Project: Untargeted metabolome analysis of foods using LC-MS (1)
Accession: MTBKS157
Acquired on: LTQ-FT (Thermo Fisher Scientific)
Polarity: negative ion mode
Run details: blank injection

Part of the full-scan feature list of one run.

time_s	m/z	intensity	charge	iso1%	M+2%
6145	515.301	8.8e2	-	-	-
6148	693.536	2.2e3	-	-	-
6148	639.504	2.1e3	-	-	-
6148	460.408	1.7e3	-	-	-
6148	502.264	1.6e3	-	-	-
6148	840.151	1.6e3	-	-	-
6148	1090.249	1.5e3	-	-	-
6148	703.576	1.4e3	-	-	-
6148	819.605	1.2e3	-	-	-
6148	327.218	1.1e3	-	-	-
6148	747.870	1.1e3	-	-	-
6148	422.798	9.6e2	-	-	-
6148	545.238	9.5e2	-	-	-
6148	383.257	8.4e2	-	-	-
6148	443.251	7.9e2	-	-	-
6150	837.616	1.8e3	-	-	-
6150	689.505	1.7e3	-	-	-
6150	671.494	1.6e3	-	-	-
6150	631.536	1.4e3	-	-	-
6150	631.499	1.4e3	-	-	-
6150	747.548	1.1e3	-	-	-
6150	564.133	8.0e2	-	-	-
6153	651.302	2.5e3	-	-	-
6153	625.525	2.2e3	-	-	-
6153	657.515	2.1e3	-	-	-
6153	645.551	1.8e3	-	-	-
6153	677.487	1.7e3	1	43	-
6153	335.236	1.7e3	-	-	-
6153	453.263	1.5e3	-	-	-
6153	1092.246	1.4e3	1	97	-
6153	616.854	1.2e3	-	-	-
6153	359.215	1.2e3	-	-	-
6153	817.442	1.2e3	-	-	-
6153	745.545	9.8e2	-	-	-
6153	561.233	9.3e2	-	-	-
6153	559.453	7.1e2	-	-	-
6156	767.501	2.2e3	-	-	-
6156	941.843	1.5e3	-	-	-
6156	531.250	1.2e3	-	-	-
6156	739.525	9.1e2	-	-	-
6156	958.408	9.1e2	-	-	-
6156	781.552	8.2e2	-	-	-
6158	775.522	2.3e3	-	-	-
6158	424.991	2.2e3	-	-	-
6158	345.265	1.6e3	-	-	-
6158	957.133	1.4e3	-	-	-
6158	653.299	9.3e2	-	-	-
6158	712.542	8.2e2	-	-	-
6161	463.344	1.8e3	-	-	-
6161	595.240	1.5e3	-	-	-
6161	389.256	1.5e3	-	-	-
6161	577.319	1.3e3	-	-	-
6161	801.480	1.2e3	-	-	-
6161	711.269	9.9e2	-	-	-
6163	755.511	2.3e3	-	-	-
6163	705.519	2.1e3	-	-	-
6163	443.236	1.9e3	-	-	-
6163	340.240	1.4e3	-	-	-
6163	449.328	1.4e3	-	-	-
6163	942.847	8.6e2	-	-	-
6163	455.375	8.5e2	-	-	-
6166	519.242	2.5e3	-	-	-
6166	920.789	1.8e3	-	-	-
6166	643.320	1.6e3	-	-	-
6166	742.535	1.5e3	-	-	-
6166	483.275	1.3e3	-	-	-
6166	467.251	1.1e3	-	-	-
6166	470.298	1.1e3	-	-	-
6166	267.234	1.0e3	-	-	-
6166	635.271	8.5e2	-	-	-
6169	361.279	1.2e3	-	-	-
6169	1348.940	1.1e3	-	-	-
6169	579.244	8.5e2	-	-	-
6169	587.304	7.5e2	-	-	-
6169	605.261	7.4e2	-	-	-
6171	394.630	2.4e3	-	-	-
6171	424.986	2.3e3	-	-	-
6171	502.254	1.6e3	-	-	-
6171	368.323	1.1e3	-	-	-
6171	571.363	1.0e3	-	-	-
6171	481.303	9.6e2	-	-	-
6171	255.197	9.3e2	-	-	-
6171	844.095	7.8e2	-	-	-
6174	577.229	2.2e3	-	-	-
6174	1104.928	1.5e3	-	-	-
6174	733.550	1.5e3	-	-	-
6174	1026.260	9.9e2	-	-	-
6174	517.207	9.6e2	-	-	-
6174	427.175	8.5e2	-	-	-
6174	397.249	8.1e2	-	-	-
6177	871.147	1.8e3	-	-	-
6177	873.145	1.4e3	-	-	-
6177	898.168	1.4e3	-	-	-
6177	782.382	1.0e3	-	-	-
6177	514.242	8.7e2	-	-	-
6177	285.208	7.5e2	-	-	-
6179	731.160	1.9e3	-	-	-
6179	724.127	1.6e3	-	-	-
6179	563.250	1.5e3	-	-	-
6179	460.393	1.4e3	-	-	-
6179	766.561	1.1e3	-	-	-
6179	482.859	7.3e2	-	-	-
6182	440.288	2.2e3	-	-	-
6182	503.199	1.6e3	-	-	-
6182	458.208	8.5e2	-	-	-
6185	647.344	1.6e3	-	-	-
6185	471.265	1.3e3	-	-	-
6185	679.503	1.3e3	-	-	-
6185	691.530	1.2e3	-	-	-
6185	701.542	1.0e3	-	-	-
6185	607.239	9.4e2	-	-	-
6185	442.285	9.3e2	-	-	-
6185	737.511	7.9e2	-	-	-
6188	394.633	1.7e3	-	-	-
6188	442.267	1.6e3	-	-	-
6188	743.528	1.2e3	-	-	-
6188	599.382	1.1e3	-	-	-
6188	469.230	1.0e3	-	-	-
6188	521.335	9.7e2	-	-	-
6188	474.275	8.3e2	-	-	-
6188	733.533	8.2e2	-	-	-
6188	477.360	8.1e2	-	-	-
6188	1023.146	7.9e2	-	-	-
6188	570.106	7.3e2	-	-	-
6190	920.778	1.8e3	-	-	-
6190	472.278	1.6e3	-	-	-
6190	541.252	1.3e3	-	-	-
6190	481.244	7.5e2	-	-	-
6190	443.252	7.3e2	-	-	-
6193	789.261	2.3e3	-	-	-
6193	424.993	2.0e3	-	-	-
6193	465.254	1.9e3	-	-	-
6193	520.970	1.2e3	-	-	-
6193	449.313	1.2e3	-	-	-
6193	634.295	1.2e3	-	-	-
6193	576.319	1.2e3	-	-	-
6193	745.545	1.1e3	-	-	-
6193	279.164	1.0e3	-	-	-
6193	516.727	8.8e2	-	-	-
6193	439.380	8.2e2	-	-	-
6196	787.501	1.4e3	-	-	-
6196	779.520	1.1e3	-	-	-
6196	1129.424	1.0e3	-	-	-
6196	836.482	9.3e2	-	-	-
6196	368.315	8.9e2	-	-	-
6199	430.248	1.9e3	-	-	-
6199	456.272	9.3e2	-	-	-
6199	521.239	7.5e2	-	-	-
6201	711.538	2.1e3	-	-	-
6201	501.202	1.7e3	-	-	-
6201	826.452	1.4e3	-	-	-
6201	460.381	1.3e3	-	-	-
6201	542.161	1.2e3	-	-	-
6201	660.311	1.2e3	-	-	-
6201	531.250	1.1e3	-	-	-
6201	422.798	8.3e2	-	-	-
6201	617.260	8.2e2	-	-	-
6201	958.409	7.5e2	-	-	-
6201	565.613	7.4e2	-	-	-
6201	726.965	7.3e2	-	-	-
6204	498.348	1.7e3	-	-	-
6204	511.231	1.6e3	-	-	-
6204	520.263	1.2e3	-	-	-
6204	330.980	1.1e3	-	-	-
6204	677.648	9.3e2	-	-	-
6204	558.584	8.3e2	-	-	-
6204	670.713	8.0e2	-	-	-
6207	424.984	2.3e3	-	-	-
6207	756.532	1.9e3	-	-	-
6207	633.621	1.5e3	-	-	-
6207	469.230	9.6e2	-	-	-
6207	818.435	8.2e2	-	-	-
6210	518.267	2.3e3	-	-	-
6210	1381.103	2.1e3	-	-	-
6210	725.517	1.2e3	-	-	-
6210	953.739	8.8e2	-	-	-
6210	748.475	7.1e2	-	-	-
6213	444.228	1.8e3	-	-	-
6213	613.398	1.8e3	1	53	-
6213	552.445	1.7e3	-	-	-
6213	502.232	1.4e3	-	-	-
6213	690.549	1.2e3	-	-	-
6213	705.574	8.7e2	-	-	-
6215	424.970	2.0e3	-	-	-
6215	394.615	1.8e3	-	-	-
6215	442.267	1.8e3	-	-	-
6215	559.327	1.5e3	-	-	-
6215	518.217	7.4e2	-	-	-
6218	528.304	1.3e3	-	-	-
6218	521.260	1.1e3	-	-	-
6218	819.491	1.1e3	-	-	-
6218	579.226	9.7e2	-	-	-
6218	786.427	9.5e2	-	-	-
6218	602.340	9.4e2	-	-	-
6218	443.170	9.4e2	-	-	-
6218	327.218	8.4e2	-	-	-
6218	285.244	7.8e2	-	-	-
6218	279.164	7.2e2	-	-	-
6221	613.819	2.2e3	-	-	-
6221	789.189	2.2e3	-	-	-
6221	424.958	1.6e3	-	-	-
6221	394.603	1.5e3	-	-	-
6221	1090.804	1.1e3	-	-	-
6221	629.333	7.1e2	-	-	-
6224	751.571	9.2e2	-	-	-
6226	527.291	1.1e3	-	-	-
6226	549.270	1.1e3	-	-	-
6226	515.301	1.0e3	-	-	-
6226	1205.967	9.0e2	-	-	-
6226	575.305	8.7e2	-	-	-
6226	794.952	8.3e2	-	-	-
6226	470.299	7.7e2	-	-	-
6229	485.350	1.6e3	-	-	-
6229	519.965	1.0e3	-	-	-
6229	459.371	9.4e2	-	-	-
6229	468.283	7.9e2	-	-	-
6229	399.217	7.4e2	-	-	-
6229	1405.961	7.1e2	-	-	-
6232	424.964	2.1e3	-	-	-
6232	460.376	1.8e3	-	-	-
6232	634.294	1.2e3	-	-	-
6232	516.729	7.6e2	-	-	-
6232	584.357	7.5e2	-	-	-
6232	280.984	7.3e2	-	-	-
6235	1025.257	1.9e3	-	-	-
6235	506.380	9.6e2	-	-	-
6235	509.327	8.8e2	-	-	-
6235	521.335	8.4e2	-	-	-
6237	477.360	2.2e3	-	-	-
6237	477.327	7.3e2	-	-	-
6240	424.969	2.3e3	-	-	-
6240	394.616	2.3e3	-	-	-
6240	756.514	1.4e3	-	-	-
6240	601.349	1.3e3	-	-	-
6240	653.299	1.3e3	-	-	-
6240	501.212	8.8e2	-	-	-
6240	329.234	7.9e2	-	-	-
6240	527.228	7.7e2	-	-	-
6243	502.289	2.5e3	-	-	-
6243	408.269	2.0e3	-	-	-
6243	603.280	1.2e3	-	-	-
6243	383.258	1.1e3	-	-	-
6243	482.211	7.2e2	-	-	-
6246	498.348	1.6e3	-	-	-
6246	442.266	1.5e3	-	-	-
6246	470.299	9.6e2	-	-	-
6246	464.277	8.1e2	-	-	-
6246	340.240	7.5e2	-	-	-
6246	601.265	7.3e2	-	-	-
6246	295.228	7.2e2	-	-	-
6246	425.287	7.1e2	-	-	-
6249	552.453	2.3e3	-	-	-
6249	521.084	2.1e3	-	-	-
6249	563.249	1.1e3	-	-	-
6249	953.735	9.9e2	-	-	-
6249	485.290	8.3e2	-	-	-
6252	424.974	1.8e3	-	-	-
6252	1112.709	7.7e2	-	-	-
6255	408.269	1.9e3	-	-	-
6255	1265.991	1.2e3	-	-	-
6255	475.233	8.8e2	-	-	-
6255	591.281	8.5e2	-	-	-
6255	670.716	7.3e2	-	-	-
6255	553.449	7.1e2	-	-	-
6258	555.314	2.4e3	-	-	-
6258	471.183	9.8e2	-	-	-
6258	452.296	7.5e2	-	-	-
6258	680.960	7.3e2	-	-	-
6260	394.607	2.2e3	-	-	-
6260	704.571	1.3e3	-	-	-
6260	585.270	8.3e2	-	-	-
6260	627.413	7.9e2	-	-	-
6260	522.367	7.2e2	-	-	-
6263	723.520	2.3e3	-	-	-
6263	547.291	8.4e2	-	-	-
6263	255.197	8.1e2	-	-	-
6263	382.264	8.0e2	-	-	-
6263	711.270	7.6e2	-	-	-
6263	737.519	7.2e2	-	-	-
6266	408.269	1.8e3	-	-	-
6266	424.988	1.4e3	-	-	-
6266	527.337	1.3e3	-	-	-
6266	543.314	9.5e2	-	-	-
6266	520.264	9.4e2	-	-	-
6266	844.094	9.1e2	-	-	-
6266	529.243	7.4e2	-	-	-
6266	499.196	7.3e2	-	-	-
6266	448.189	7.1e2	-	-	-
6269	1044.247	2.1e3	-	-	-
6269	394.627	1.9e3	-	-	-
6269	1348.939	1.5e3	-	-	-
6269	557.311	1.4e3	-	-	-
6269	1028.257	1.3e3	-	-	-
6269	769.490	1.2e3	-	-	-
6269	1163.269	7.7e2	-	-	-
6269	485.221	7.4e2	-	-	-
6272	440.288	2.1e3	-	-	-
6272	498.348	1.6e3	-	-	-
6272	552.139	1.4e3	-	-	-
6272	429.214	1.1e3	-	-	-
6272	634.296	1.0e3	-	-	-
6272	1033.847	9.4e2	-	-	-
6272	368.317	9.0e2	-	-	-
6272	521.335	8.3e2	-	-	-
6272	543.223	7.7e2	-	-	-
6272	517.472	7.3e2	-	-	-
6272	649.286	7.3e2	-	-	-
6272	1046.244	7.2e2	-	-	-
6274	788.459	2.4e3	-	-	-
6274	545.294	1.8e3	-	-	-
6274	475.329	1.5e3	-	-	-
6274	575.249	1.3e3	-	-	-
6274	593.356	7.6e2	-	-	-
6274	612.303	7.1e2	-	-	-
6277	574.322	2.3e3	-	-	-
6277	451.293	2.2e3	-	-	-
6277	460.381	1.6e3	-	-	-
6277	920.758	1.6e3	-	-	-
6277	773.522	9.8e2	-	-	-
6277	451.380	7.7e2	-	-	-
6277	517.207	7.3e2	-	-	-
6280	1043.249	2.1e3	-	-	-
6280	973.188	1.1e3	-	-	-
6280	972.188	1.1e3	-	-	-
6280	1021.221	9.7e2	-	-	-
6280	748.473	8.6e2	-	-	-
6280	560.171	7.5e2	-	-	-
6280	387.276	7.3e2	-	-	-
6283	424.973	2.1e3	-	-	-
6283	499.365	1.3e3	-	-	-
6283	945.168	1.3e3	1	90	90
6283	464.183	1.2e3	-	-	-
6283	1205.969	9.2e2	-	-	-
6283	559.254	8.2e2	-	-	-
6283	559.328	7.6e2	-	-	-
6283	953.737	7.4e2	-	-	-
6286	757.526	2.1e3	1	62	-
6286	765.558	1.9e3	1	48	-
6286	394.612	1.6e3	-	-	-
6286	457.318	1.6e3	-	-	-
6286	544.281	1.6e3	-	-	-
6286	806.517	1.3e3	-	-	-
6286	701.560	1.0e3	-	-	-
6286	814.479	9.1e2	-	-	-
6286	631.276	8.9e2	-	-	-
6286	483.201	7.4e2	-	-	-
6289	442.267	2.0e3	-	-	-
6289	613.812	1.7e3	-	-	-
6289	494.125	1.5e3	-	-	-
6289	570.200	1.1e3	-	-	-
6289	279.164	8.6e2	-	-	-
6289	289.185	7.8e2	-	-	-
6292	782.456	2.6e3	-	-	-
6292	500.160	2.4e3	-	-	-
6292	1045.246	1.2e3	-	-	-
6292	757.507	1.1e3	-	-	-
6292	498.294	1.0e3	-	-	-
6292	812.483	9.3e2	-	-	-
6292	629.334	7.5e2	-	-	-
6292	709.308	7.3e2	-	-	-
6294	1042.249	2.5e3	-	-	-
6294	520.342	1.9e3	-	-	-
6294	502.157	1.7e3	-	-	-
6294	1027.256	1.5e3	-	-	-
6294	510.189	1.5e3	-	-	-
6294	724.524	1.5e3	-	-	-
6294	1354.019	1.5e3	-	-	-
6294	485.223	1.3e3	-	-	-
6294	493.304	1.1e3	-	-	-
6294	742.508	1.0e3	-	-	-
6294	491.135	9.8e2	-	-	-
6307	502.235	1.9e3	-	-	-
6307	474.211	1.8e3	-	-	-
6307	1104.893	1.8e3	-	-	-
6309	320.809	2.5e3	-	-	-
6309	463.717	2.5e3	-	-	-
6309	292.869	2.4e3	-	-	-
6309	477.716	2.4e3	-	-	-
6309	739.583	2.3e3	-	-	-
6309	931.428	2.1e3	-	-	-
6309	773.573	2.1e3	-	-	-
6309	326.830	1.9e3	-	-	-
6309	990.517	1.8e3	-	-	-
6309	498.730	1.7e3	-	-	-
6309	268.851	1.6e3	-	-	-
6309	679.582	1.6e3	-	-	-
6309	656.644	1.6e3	-	-	-
6309	704.627	1.5e3	-	-	-
6309	1321.237	1.5e3	-	-	-
6309	718.607	1.4e3	-	-	-
6309	1029.451	1.4e3	-	-	-
6309	290.798	1.4e3	-	-	-
6309	146.939	1.3e3	-	-	-
6309	959.516	1.3e3	-	-	-
6309	1061.365	1.2e3	-	-	-
6309	1356.382	1.1e3	-	-	-
6309	1123.413	1.1e3	-	-	-
6309	844.095	7.3e2	-	-	-
6312	987.439	2.5e3	-	-	-
6312	218.869	2.4e3	-	-	-
